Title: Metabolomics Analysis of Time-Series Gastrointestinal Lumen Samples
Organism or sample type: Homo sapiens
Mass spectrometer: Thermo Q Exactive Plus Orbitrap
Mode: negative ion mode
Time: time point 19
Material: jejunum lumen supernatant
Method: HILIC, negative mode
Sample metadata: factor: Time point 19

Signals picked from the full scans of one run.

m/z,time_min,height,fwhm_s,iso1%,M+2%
112.984,3.28,5.0e5,1,-,-
116.927,3.28,3.9e5,8,-,-
92.926,3.28,3.6e5,3,-,-
119.945,3.28,1.4e5,19,-,-
61.987,3.29,5.6e5,1,-,-
84.008,3.29,1.7e5,2,-,-
85.003,3.30,9.1e4,5,-,-
112.984,3.30,4.9e5,1,-,-
116.927,3.30,3.7e5,2,-,-
132.866,3.31,3.3e5,2,-,-
102.955,3.31,1.0e5,3,-,-
144.922,3.32,5.5e5,1,-,-
112.984,3.32,4.7e5,2,-,-
89.023,3.32,3.4e5,1,-,-
138.986,3.32,7.9e4,7,-,-
103.038,3.35,1.7e5,4,-,-
112.984,3.35,5.2e5,4,-,-
116.927,3.35,3.8e5,2,-,-
230.109,3.35,6.1e4,6,-,-
240.138,3.36,3.0e5,6,11,-
89.004,3.37,7.3e4,17,-,-
132.866,3.37,3.5e5,4,-,-
121.028,3.37,7.1e4,41,-,-
116.927,3.38,3.8e5,1,-,-
102.955,3.38,1.0e5,2,-,-
254.005,3.38,8.3e4,8,-,-
92.024,3.38,6.0e4,17,-,-
153.040,3.38,1.0e5,7,-,-
85.003,3.40,9.1e4,2,-,-
96.958,3.40,1.3e5,13,-,-
116.024,3.40,1.1e5,1,-,-
112.984,3.40,5.2e5,1,-,-
116.927,3.41,3.8e5,2,-,-
89.023,3.41,3.6e5,3,-,-
134.893,3.41,1.2e5,3,-,-
116.024,3.41,1.1e5,2,-,-
102.955,3.41,1.0e5,2,-,-
92.926,3.42,2.9e5,1,-,-
85.003,3.43,8.4e4,6,-,-
112.984,3.43,4.9e5,2,-,-
102.955,3.43,1.1e5,3,-,-
132.866,3.44,3.5e5,2,-,-
140.984,3.44,1.0e5,2,-,-
92.926,3.45,3.2e5,1,-,-
98.938,3.46,9.9e4,6,-,-
116.927,3.47,4.0e5,3,-,-
103.038,3.47,1.3e5,1,-,-
112.984,3.47,4.9e5,2,-,-
92.926,3.47,3.4e5,2,-,-
116.919,3.47,1.5e5,34,-,-
75.007,3.47,8.5e4,21,-,-
89.023,3.48,3.7e5,9,-,-
116.927,3.49,4.2e5,3,-,-
94.923,3.49,2.7e5,18,-,-
119.945,3.49,1.6e5,5,-,-
102.955,3.49,1.2e5,2,-,-
188.091,3.49,1.0e5,7,10,-
112.984,3.49,5.0e5,3,-,-
103.038,3.49,1.3e5,2,-,-
87.007,3.49,7.4e4,31,-,-
134.893,3.51,1.4e5,6,-,-
103.038,3.51,1.3e5,1,-,-
138.986,3.51,7.2e4,24,-,-
138.018,3.51,5.9e4,5,-,-
102.955,3.52,1.1e5,3,-,-
132.866,3.52,3.4e5,7,-,-
75.007,3.53,7.5e4,10,-,-
112.984,3.53,4.8e5,1,-,-
140.984,3.53,1.1e5,7,-,-
116.927,3.55,4.0e5,2,-,-
85.003,3.55,8.4e4,5,-,-
112.984,3.58,4.9e5,3,-,-
89.023,3.58,3.7e5,3,-,-
116.927,3.58,3.9e5,2,-,-
92.926,3.58,3.2e5,4,-,-
134.893,3.58,1.3e5,6,-,-
96.958,3.58,1.0e5,2,-,-
218.102,3.58,8.2e4,6,-,-
132.866,3.59,3.5e5,3,-,-
103.038,3.61,1.3e5,30,-,-
112.984,3.61,4.7e5,0,-,-
132.866,3.61,3.4e5,1,-,-
92.926,3.61,2.7e5,1,-,-
116.927,3.62,3.9e5,1,-,-
140.984,3.62,1.1e5,5,-,-
98.938,3.62,9.5e4,4,-,-
112.984,3.62,4.8e5,3,-,-
132.866,3.63,3.3e5,2,-,-
89.023,3.63,3.2e5,2,-,-
98.938,3.64,9.0e4,3,-,-
92.926,3.65,2.8e5,1,-,-
94.923,3.65,1.9e5,2,-,-
96.958,3.65,1.1e5,3,-,-
102.955,3.66,9.6e4,2,-,-
85.003,3.66,8.2e4,2,-,-
61.987,3.66,5.6e5,1,-,-
92.926,3.66,2.8e5,1,-,-
113.925,3.66,6.4e4,15,-,-
140.984,3.67,1.0e5,2,-,-
112.984,3.68,4.9e5,2,-,-
